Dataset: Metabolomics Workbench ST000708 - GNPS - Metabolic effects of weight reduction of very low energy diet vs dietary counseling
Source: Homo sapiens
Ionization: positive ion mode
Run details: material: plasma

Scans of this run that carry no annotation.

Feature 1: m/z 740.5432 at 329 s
88.112 11
184.080 5
350.334 14
625.504 4
722.511 9
730.569 16
733.522 3
740.541 100

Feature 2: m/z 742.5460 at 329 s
184.072 26
184.094 1
219.178 1
601.480 4
730.530 3
730.553 1
731.532 3
731.559 4
732.530 4
742.536 100

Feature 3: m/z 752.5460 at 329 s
146.981 8
547.467 21
569.452 80
693.443 100

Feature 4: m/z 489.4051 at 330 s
59.063 25
133.086 4
317.100 13
431.340 34
489.404 100

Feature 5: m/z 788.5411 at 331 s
184.072 14
603.524 3
730.537 100

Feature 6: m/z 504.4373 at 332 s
117.033 4
469.369 44
504.432 100

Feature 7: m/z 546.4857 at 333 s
83.088 10
100.112 100

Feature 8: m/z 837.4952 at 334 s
569.452 6
651.531 4
652.534 31
693.444 6
752.516 53
837.503 100

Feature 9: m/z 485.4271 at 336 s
59.062 17
59.072 4
175.011 6
485.426 100

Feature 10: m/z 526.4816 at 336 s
83.086 10
100.113 50
165.090 35
193.085 35
211.098 16
221.081 16
239.095 34
491.367 51
491.379 60
526.480 100

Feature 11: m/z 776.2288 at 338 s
266.995 9
281.052 15
341.017 13
355.067 36
371.097 29
429.082 10
445.115 27
503.329 10
741.191 10
776.227 100

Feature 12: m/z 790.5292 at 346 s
184.074 65
601.519 59
666.468 16
703.571 100
725.539 20
731.448 26
760.523 20
778.489 15
778.523 36
778.555 29

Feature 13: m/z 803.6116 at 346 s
219.174 100
220.177 82
221.180 21
413.268 4
620.471 8
730.467 4
744.460 10
786.531 36

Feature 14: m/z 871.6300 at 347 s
88.113 17
184.065 3
725.561 8
756.556 7
784.574 2
784.600 2
811.498 6
840.520 3
868.883 2
871.621 100

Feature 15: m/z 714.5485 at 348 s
184.072 20
520.495 2
573.484 31
599.496 8
666.477 7
697.493 2
703.552 3
703.579 6
704.579 1
714.539 100

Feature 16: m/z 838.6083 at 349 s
184.070 4
651.535 11
652.536 14
653.540 100
780.547 39

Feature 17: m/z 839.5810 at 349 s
579.535 100
652.539 28
653.535 13
654.543 99
756.552 10
779.504 10
780.544 8
781.552 47
822.527 8
822.563 9

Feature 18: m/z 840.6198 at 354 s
184.072 11
655.551 7
782.566 100
840.607 34

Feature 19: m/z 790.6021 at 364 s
184.073 41
369.351 10
404.390 4
603.532 12
604.540 21
605.541 100
649.517 94
732.550 36

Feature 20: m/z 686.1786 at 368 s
207.029 7
223.066 12
266.999 14
281.051 23
297.077 12
355.069 100
371.100 81
373.079 13
429.079 15
686.177 80

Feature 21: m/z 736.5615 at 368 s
184.075 14
186.079 2
516.503 6
734.239 2
736.572 100

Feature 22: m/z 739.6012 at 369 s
556.503 51
680.488 100

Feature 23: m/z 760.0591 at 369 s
125.000 5
184.072 100
185.075 28
186.076 6
758.153 3

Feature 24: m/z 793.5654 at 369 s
184.072 28
185.071 4
603.531 10
604.498 4
604.536 100
604.576 7
621.496 4
760.572 7
760.598 3
776.573 5

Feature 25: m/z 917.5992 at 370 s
219.173 15
564.333 18
629.566 8
758.537 20
758.560 24
759.571 69
799.512 69
857.517 12
857.548 34
917.609 100

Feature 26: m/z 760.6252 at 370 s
125.000 8
184.073 100
185.075 55
186.077 31
758.152 13

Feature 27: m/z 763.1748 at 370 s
184.073 100
185.076 53
186.077 65
187.082 21
188.082 9
578.515 17
760.174 6
760.536 10
760.577 43
761.133 6

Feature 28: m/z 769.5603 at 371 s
184.073 20
502.318 3
597.482 10
721.470 12
758.568 100
759.571 16

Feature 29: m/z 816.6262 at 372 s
184.072 15
631.556 9
758.567 100

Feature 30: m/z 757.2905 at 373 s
184.071 100
